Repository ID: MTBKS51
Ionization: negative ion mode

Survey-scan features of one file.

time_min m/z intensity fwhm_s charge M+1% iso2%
9.91 141.866 1.3e1 9 - - -
9.91 136.893 1.0e1 7 - - -
9.91 293.170 9.4e0 4 - - -
9.91 459.193 9.1e0 4 - - -
9.92 216.860 1.1e1 4 - - -
9.92 153.870 6.7e0 3 - - -
9.94 168.986 3.1e1 5 - - -
9.94 134.987 1.0e1 4 - - -
9.94 125.927 1.9e1 5 - - -
9.95 157.862 8.7e0 7 - - -
9.96 168.989 2.1e1 3 - - -
9.96 114.930 1.1e1 6 - - -
9.96 143.869 1.0e1 5 - - -
9.97 187.846 6.1e0 4 - - -
9.98 144.914 7.6e0 3 - - -
9.99 145.931 9.3e0 8 - - -
10.00 145.926 1.1e1 15 - - -
10.00 162.836 2.4e1 5 - - -
10.00 249.184 2.1e1 8 - - -
10.00 162.978 1.3e1 7 - - -
10.00 101.940 1.2e1 5 - - -
10.00 134.990 1.1e1 4 - - -
10.02 163.861 1.1e1 5 - - -
10.03 127.867 2.4e1 11 - - -
10.06 125.931 1.4e1 5 - - -
10.06 112.982 1.3e1 5 - - -
10.06 179.843 6.1e0 4 - - -
10.07 197.806 3.6e1 4 - - -
10.08 721.354 5.3e1 6 - - -
10.08 162.840 3.1e1 20 - - -
10.08 172.829 1.7e1 8 - - -
10.09 134.891 2.2e1 5 - - -
10.09 187.852 8.1e0 3 - - -
10.09 187.976 7.0e0 5 - - -
10.10 170.833 2.3e1 4 - - -
10.10 135.898 1.2e1 3 - - -
10.10 118.992 9.1e0 3 - - -
10.11 137.007 3.8e1 54 - - -
10.11 676.353 3.6e1 6 - - -
10.11 146.938 1.3e1 5 - - -
10.12 174.829 9.1e0 7 - - -
10.13 117.923 2.1e1 6 - - -
10.13 123.903 8.1e0 10 - - -
10.14 405.264 2.7e1 5 - - -
10.14 531.291 1.8e1 4 - - -
10.16 205.839 1.0e1 12 - - -
10.16 532.270 7.1e0 3 - - -
10.16 164.839 1.1e1 4 - - -
10.16 179.836 9.8e0 3 - - -
10.16 425.097 6.1e0 7 - - -
10.17 170.829 1.9e1 6 - - -
10.18 721.364 5.4e1 7 1 40 15
10.18 531.269 3.0e1 4 - - -
10.18 195.806 2.2e1 6 - - -
10.18 122.892 8.2e0 8 - - -
10.19 676.357 3.1e1 16 - - -
10.19 146.933 1.4e1 5 - - -
10.19 165.850 6.9e0 3 - - -
10.20 339.199 1.8e1 8 - - -
10.20 180.860 1.1e1 4 - - -
10.21 125.877 3.0e1 4 - - -
10.21 197.809 2.8e1 5 - - -
10.21 199.809 2.0e1 4 - - -
10.21 207.838 1.1e1 6 - - -
10.22 485.270 3.2e1 12 - - -
10.22 102.949 2.3e1 4 - - -
10.22 159.867 1.5e1 4 - - -
10.22 207.829 1.0e1 4 - - -
10.23 405.262 2.7e1 5 - - -
10.23 161.857 2.1e1 6 - - -
10.23 593.257 1.6e1 5 - - -
10.23 118.990 1.0e1 4 - - -
10.23 205.840 9.1e0 8 - - -
10.23 103.914 6.1e0 5 - - -
10.24 675.354 5.6e1 2 - - -
10.24 562.308 1.5e1 6 - - -
10.25 368.977 1.1e1 8 - - -
10.25 168.983 6.1e0 7 - - -
10.26 208.824 8.1e0 3 - - -
10.26 151.876 7.1e0 6 - - -
10.27 206.972 1.5e1 6 - - -
10.28 195.810 2.9e1 7 - - -
10.28 114.927 1.0e1 4 - - -
10.28 157.859 7.1e0 7 - - -
10.29 125.873 4.4e1 15 - - -
10.29 112.984 1.1e1 8 - - -
10.30 179.841 9.1e0 5 - - -
10.31 722.351 1.5e1 6 - - -
10.31 141.870 1.2e1 5 - - -
10.32 164.830 7.1e0 4 - - -
10.32 162.840 3.6e1 17 - - -
10.33 531.272 2.7e1 7 - - -
10.33 170.830 1.9e1 10 - - -
10.34 134.896 2.4e1 8 - - -
10.34 173.865 1.1e1 4 - - -
10.34 118.927 1.0e1 5 - - -
10.34 521.243 7.1e0 5 - - -
10.35 161.868 1.0e1 4 - - -
10.36 721.350 3.3e1 5 - - -
10.37 485.273 3.7e1 4 - - -
10.37 249.152 2.8e1 11 - - -
10.37 339.193 2.1e1 6 - - -
10.37 146.941 1.3e1 5 - - -
10.37 143.867 8.1e0 8 - - -
10.38 172.831 2.1e1 5 - - -
10.38 122.896 7.1e0 3 - - -
10.39 164.839 1.6e1 5 - - -
10.39 114.930 1.0e1 4 - - -
10.41 675.355 4.6e1 8 - - -
10.41 137.008 3.6e1 7 - - -
10.41 405.263 2.8e1 12 - - -
10.41 206.976 1.4e1 6 - - -
10.41 649.314 9.1e0 4 - - -
10.41 144.918 8.4e0 6 - - -
10.42 675.345 5.6e1 11 - - -
10.42 102.949 1.5e1 7 - - -
10.43 197.807 3.5e1 23 - - -
10.43 157.859 1.0e1 3 - - -
10.43 145.922 7.1e0 6 - - -
10.44 143.860 8.1e0 4 - - -
10.45 676.363 2.1e1 8 - - -
10.45 178.976 9.1e0 5 - - -
10.46 160.842 3.2e1 6 - - -
10.46 134.890 2.8e1 3 - - -
10.46 562.312 1.7e1 6 - - -
10.46 713.320 7.1e0 3 - - -
10.47 112.979 7.5e0 5 - - -
10.48 183.014 1.1e1 5 - - -
10.48 118.931 8.6e0 3 - - -
10.49 168.837 1.9e1 3 - - -
10.49 339.202 1.3e1 5 - - -
10.49 127.870 2.9e1 15 - - -
10.49 114.932 1.3e1 4 - - -
10.49 101.925 6.1e0 4 - - -
10.51 125.871 3.4e1 7 - - -
10.52 178.974 7.9e0 7 - - -
10.53 677.357 8.7e0 5 - - -
10.54 101.942 6.1e0 5 - - -
10.54 117.926 3.2e1 40 - - -
10.54 134.891 2.2e1 6 - - -
10.54 103.918 1.4e1 5 - - -
10.54 174.828 1.0e1 7 - - -
10.57 562.300 2.2e1 5 - - -
10.58 675.355 6.9e1 6 1 35 -
10.58 102.948 1.9e1 9 - - -
10.58 134.987 1.1e1 13 - - -
10.59 721.353 4.3e1 12 - - -
10.60 172.831 2.5e1 9 - - -
10.60 170.835 2.2e1 10 - - -
10.60 143.864 9.1e0 7 - - -
10.60 125.926 1.2e1 5 - - -
10.61 118.994 7.1e0 4 - - -
10.63 418.970 3.8e1 9 - - -
10.63 330.977 1.3e1 4 - - -
10.64 197.812 3.8e1 5 - - -
10.64 562.301 1.8e1 3 - - -
10.64 112.987 1.1e1 7 - - -
10.64 711.312 8.4e0 4 - - -
10.64 145.925 7.1e0 7 - - -
10.65 141.870 1.4e1 5 - - -
10.65 502.279 1.3e1 4 - - -
10.65 174.867 1.3e1 5 - - -
10.65 112.982 1.3e1 4 - - -
10.65 187.974 1.0e1 5 - - -
10.65 178.978 8.1e0 6 - - -
10.66 137.008 4.2e1 24 - - -
10.66 160.840 3.3e1 13 - - -
10.66 127.869 2.9e1 5 - - -
10.66 168.990 1.0e1 4 - - -
10.68 125.874 3.0e1 8 - - -
10.68 183.016 1.2e1 5 - - -
10.69 125.870 3.2e1 6 - - -
10.70 125.930 1.3e1 4 - - -
10.70 146.934 1.3e1 4 - - -
10.71 172.826 2.1e1 5 - - -
10.71 118.990 9.1e0 3 - - -
10.71 205.839 7.5e0 5 - - -
10.71 123.900 7.2e0 6 - - -
10.72 405.261 2.7e1 7 - - -
10.72 256.100 1.6e1 5 - - -
10.72 118.925 1.2e1 12 - - -
10.73 141.868 1.8e1 3 - - -
10.73 134.987 1.3e1 4 - - -
10.73 173.867 9.1e0 4 - - -
10.74 168.838 1.4e1 3 - - -
10.75 160.845 2.9e1 3 - - -
10.75 127.871 2.4e1 6 - - -
10.76 379.224 1.1e1 3 - - -
10.76 162.978 1.0e1 6 - - -
10.76 179.840 6.1e0 5 - - -
10.76 127.867 2.5e1 4 - - -
10.76 265.149 1.6e1 4 - - -
10.77 368.984 1.3e1 6 - - -
10.77 101.943 1.2e1 6 - - -
10.77 103.922 1.1e1 5 - - -
10.78 114.932 1.7e1 5 - - -
10.78 136.895 1.4e1 7 - - -
10.78 153.868 1.2e1 7 - - -
10.79 418.965 3.3e1 3 - - -
10.79 339.187 1.5e1 5 - - -
